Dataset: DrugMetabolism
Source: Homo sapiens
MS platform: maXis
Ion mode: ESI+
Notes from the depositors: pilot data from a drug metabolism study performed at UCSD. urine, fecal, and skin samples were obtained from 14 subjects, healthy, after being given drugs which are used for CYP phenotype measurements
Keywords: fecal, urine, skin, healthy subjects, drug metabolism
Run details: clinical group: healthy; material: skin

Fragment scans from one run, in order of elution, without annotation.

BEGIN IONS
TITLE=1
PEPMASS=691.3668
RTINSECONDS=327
89.0536 1
108.0827 1
133.0833 1
240.1051 1
261.1056 1
309.2625 1
325.1971 1
451.3734 1
555.3622 1
628.8891 1
687.4777 1
688.4491 2
688.5264 1
688.6892 1
688.9258 2
689.4157 2
689.4709 3
691.3678 100
END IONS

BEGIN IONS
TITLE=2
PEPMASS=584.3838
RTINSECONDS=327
89.0546 10
117.0882 3
133.0840 7
144.0761 2
155.0965 2
177.1109 5
243.1532 2
283.1735 3
461.7701 3
501.3762 18
502.3743 5
581.3113 4
581.4603 4
581.9085 4
582.3658 2
582.4328 3
582.4738 3
584.3841 100
END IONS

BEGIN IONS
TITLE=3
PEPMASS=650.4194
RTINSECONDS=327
337.1054 28
338.1077 5
647.3397 100
647.4713 81
648.3430 37
648.4777 35
648.8524 2
650.4212 34
END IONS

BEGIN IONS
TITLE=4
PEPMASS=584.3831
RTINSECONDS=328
89.0519 2
133.0845 4
134.0859 2
144.0759 3
177.1115 4
210.1120 1
221.1360 2
371.2185 3
423.2711 1
439.2531 1
501.3755 2
502.3716 2
574.3966 2
581.4710 2
582.4015 1
582.4483 1
582.8444 1
584.3831 100
END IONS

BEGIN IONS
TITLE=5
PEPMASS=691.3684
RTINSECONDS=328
133.0833 3
149.0641 1
177.1091 1
291.1520 2
309.2795 2
329.3030 1
350.1816 1
571.4198 3
591.4394 1
611.4716 3
613.4841 1
687.9072 1
688.4631 5
688.5092 1
689.3955 2
689.4498 4
689.5264 1
691.3670 100
END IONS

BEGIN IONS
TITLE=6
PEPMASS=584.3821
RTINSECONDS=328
89.0573 2
115.0720 2
133.0833 2
188.1010 2
209.1354 1
221.1487 1
265.1686 1
419.3023 1
427.2829 2
532.6790 1
551.8793 1
573.4083 2
573.8900 1
581.3688 1
581.4360 2
582.3124 1
582.3712 2
584.3823 100
END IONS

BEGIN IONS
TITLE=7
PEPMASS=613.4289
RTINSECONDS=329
118.0793 1
128.9975 1
189.1906 1
209.1105 1
217.1098 1
310.2835 1
317.1726 2
321.2496 1
371.2228 1
441.6883 1
452.3643 1
610.3400 2
610.4897 1
610.9038 1
611.3376 1
611.4042 7
611.9035 3
613.4283 100
END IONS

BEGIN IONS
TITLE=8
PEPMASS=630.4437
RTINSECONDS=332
81.0266 14
117.0863 49
157.1022 26
157.1176 19
175.1292 36
186.1225 100
215.1441 34
233.1737 22
244.1631 39
273.1831 32
313.1954 14
389.2496 14
447.2908 21
563.3773 12
621.4279 17
627.4319 11
627.4543 13
628.4533 20
END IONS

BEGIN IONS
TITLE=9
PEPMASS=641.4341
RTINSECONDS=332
117.0870 3
157.1013 1
175.1295 1
273.1936 1
273.6960 2
325.2031 8
337.0999 3
338.1129 1
467.3805 1
621.4252 1
625.4437 1
638.4618 2
638.9609 3
639.3795 2
639.4578 4
639.5013 2
639.8956 2
641.4342 100
END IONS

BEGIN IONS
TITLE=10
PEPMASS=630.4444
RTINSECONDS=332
81.0267 31
99.0752 24
101.0933 19
115.0710 20
117.0881 58
157.1013 45
175.1317 41
186.1219 100
215.1461 53
233.1751 24
244.1665 41
273.1883 23
302.2101 18
447.2993 18
505.3343 19
563.3820 18
621.4204 15
628.4698 15
END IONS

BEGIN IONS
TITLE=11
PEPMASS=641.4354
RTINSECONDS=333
81.0276 1
117.0896 3
173.0934 1
233.1726 2
273.1854 2
325.2015 5
337.1052 5
407.3049 1
505.3377 1
563.3763 1
631.4492 2
638.3745 2
638.4016 2
639.3395 1
639.3964 3
639.4602 3
639.8792 1
641.4338 100
END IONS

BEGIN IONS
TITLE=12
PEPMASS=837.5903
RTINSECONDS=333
117.0880 2
125.0953 2
133.0794 2
293.1904 2
337.1116 2
345.2354 3
465.3831 2
497.3588 3
731.4170 2
786.9410 2
833.5633 2
833.6136 4
834.4684 4
834.5406 3
834.6177 3
835.5490 3
835.6006 4
837.5892 100
END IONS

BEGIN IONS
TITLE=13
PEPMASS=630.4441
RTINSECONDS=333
81.0241 35
115.0718 100
117.0862 86
156.0921 34
175.1314 67
185.1147 77
186.1224 100
214.1399 48
215.1427 92
233.1725 67
244.1669 52
273.1825 52
302.2066 34
325.1974 30
387.2316 29
447.2961 44
505.3253 43
627.3941 31
END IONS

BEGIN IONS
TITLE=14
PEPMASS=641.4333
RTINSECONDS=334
115.0732 5
149.0549 2
168.8741 2
177.1172 2
273.1934 3
311.2935 4
317.1848 3
325.1978 6
331.2245 3
337.1029 10
338.1077 3
563.3920 2
623.4619 3
638.4906 2
638.9260 2
639.3743 4
639.4609 4
641.4351 100
END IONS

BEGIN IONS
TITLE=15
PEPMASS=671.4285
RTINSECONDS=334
105.0307 3
133.0820 6
163.0755 6
171.1000 3
201.1091 6
311.2934 17
312.2988 7
313.3156 4
327.1897 3
667.7836 4
667.8960 4
668.4650 5
668.5185 6
668.9492 7
669.4526 11
669.5058 6
669.5539 4
671.4282 100
END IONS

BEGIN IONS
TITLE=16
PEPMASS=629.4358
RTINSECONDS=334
81.0256 10
99.0751 4
115.0704 10
117.0869 5
156.0912 4
185.1124 11
186.1225 9
214.1334 9
233.1771 4
243.1576 3
244.1627 5
273.1832 4
311.2976 9
325.1993 4
330.2284 4
387.2266 3
627.4020 100
627.9027 56
END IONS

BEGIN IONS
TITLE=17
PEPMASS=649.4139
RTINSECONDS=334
108.0933 3
117.0884 6
157.1171 3
166.1259 3
175.1267 3
215.1541 3
311.2911 9
337.1065 58
338.1084 5
339.1124 5
351.2152 3
487.3394 3
645.4372 3
646.4561 10
646.9368 6
647.4120 8
647.4681 10
649.4159 100
END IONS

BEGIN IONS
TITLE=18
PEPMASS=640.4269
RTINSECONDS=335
131.0834 3
137.0910 3
171.0118 4
173.1122 3
244.1616 4
301.7060 3
311.2972 4
325.2003 10
326.1973 4
337.1017 7
338.1154 4
342.2534 4
343.2745 3
426.3247 3
485.3536 3
637.4503 7
638.4591 6
640.4274 100
END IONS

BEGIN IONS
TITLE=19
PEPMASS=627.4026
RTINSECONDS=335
81.0277 3
101.0918 4
115.0701 8
117.0885 3
156.0922 5
175.1308 3
185.1153 18
214.1353 9
272.1845 4
290.2036 4
311.2966 11
387.2380 4
624.0359 25
624.4871 4
624.9329 4
625.4271 4
625.4633 3
627.4025 100
END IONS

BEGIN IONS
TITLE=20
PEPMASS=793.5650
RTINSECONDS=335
184.0749 9
221.1371 3
322.2567 4
337.0968 4
338.1143 4
384.2542 3
437.1845 3
507.3859 4
563.3991 3
625.4768 3
757.6719 3
789.4134 5
789.5121 7
789.5524 11
790.5579 11
791.5081 5
791.5640 9
793.5607 100
END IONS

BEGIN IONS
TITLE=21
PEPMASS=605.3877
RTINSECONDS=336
87.0397 5
108.0818 2
117.0877 5
133.0812 3
175.1306 4
233.1729 4
310.2858 2
311.2927 11
312.2941 3
365.1375 3
585.4497 3
594.3944 2
594.9093 3
602.3585 3
602.4356 3
602.9100 4
603.4130 6
605.3871 100
END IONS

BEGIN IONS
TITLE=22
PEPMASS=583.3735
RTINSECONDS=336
101.0596 3
133.0850 3
177.1158 2
205.1632 2
210.1189 2
311.2914 8
312.2995 2
381.1372 2
412.3632 3
421.3665 2
511.2950 3
547.4144 2
558.0225 2
567.4103 2
580.5209 3
581.3326 5
581.4082 4
583.3759 100
END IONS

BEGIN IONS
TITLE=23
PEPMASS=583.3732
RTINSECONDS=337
89.0459 2
101.0534 7
125.0596 2
139.1078 2
177.1122 3
269.0200 2
311.2941 10
483.3661 4
558.0101 4
567.4334 2
572.8739 3
580.2382 2
580.3232 4
580.4457 3
580.9060 4
581.4068 5
581.4459 5
583.3742 100
END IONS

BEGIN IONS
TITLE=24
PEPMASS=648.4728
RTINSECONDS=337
87.0411 14
108.0823 48
117.0876 94
137.1047 15
146.1119 16
166.1273 28
175.1307 54
204.1525 33
232.9800 15
233.1730 56
278.9902 26
291.2123 12
337.1040 100
338.1031 21
409.1434 15
521.2493 11
645.3683 18
645.4463 14
END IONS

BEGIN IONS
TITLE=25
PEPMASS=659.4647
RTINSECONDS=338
81.0253 45
115.0708 21
117.0874 87
133.0833 20
157.1018 32
175.1326 25
186.1223 62
215.1435 75
233.1763 29
244.1672 100
273.1830 22
302.2130 31
389.2462 17
448.3020 19
619.4003 17
656.4267 24
657.4410 26
657.4913 45
END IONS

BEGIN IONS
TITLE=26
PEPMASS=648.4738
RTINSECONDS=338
79.0594 10
99.0744 13
108.0816 28
115.0697 20
117.0872 66
137.1029 31
166.1245 28
175.1311 100
204.1520 17
233.1732 55
262.1965 11
291.2169 22
309.2290 9
337.1058 81
338.1063 16
351.2082 9
367.2683 11
645.4894 9
END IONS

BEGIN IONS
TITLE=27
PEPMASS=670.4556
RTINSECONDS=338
197.0039 2
271.0892 2
273.1838 2
325.2006 4
365.1288 2
365.1638 1
389.2534 2
407.2169 2
656.4595 1
659.9710 2
667.3984 3
667.4511 5
667.6539 2
667.8940 2
668.4670 3
668.5095 4
668.5529 2
670.4548 100
END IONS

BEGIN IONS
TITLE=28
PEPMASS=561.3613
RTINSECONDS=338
141.0898 10
195.1178 6
207.1308 8
221.1135 7
261.1491 7
301.2633 7
311.2926 14
322.2401 8
339.2858 8
365.2593 7
411.3323 8
411.3666 12
429.3085 7
558.3770 11
559.3227 7
559.3630 12
559.3976 11
561.3608 100
END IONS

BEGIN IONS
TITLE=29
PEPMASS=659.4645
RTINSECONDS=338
81.0263 31
87.0386 18
99.0749 25
117.0881 76
157.1025 26
175.1302 60
186.1216 77
215.1441 100
233.1725 35
244.1663 70
273.1876 31
302.2040 35
331.2209 16
389.2487 29
447.2944 18
505.3360 28
621.4099 17
657.4826 19
END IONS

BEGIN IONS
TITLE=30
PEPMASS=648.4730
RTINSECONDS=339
87.0382 24
99.0756 20
108.0821 41
115.0733 15
117.0872 100
137.1047 66
146.1109 14
157.1218 28
166.1251 59
173.1172 18
175.1306 72
204.1534 52
224.1684 16
233.1741 66
262.1926 38
291.2173 25
337.1048 94
349.2577 22
END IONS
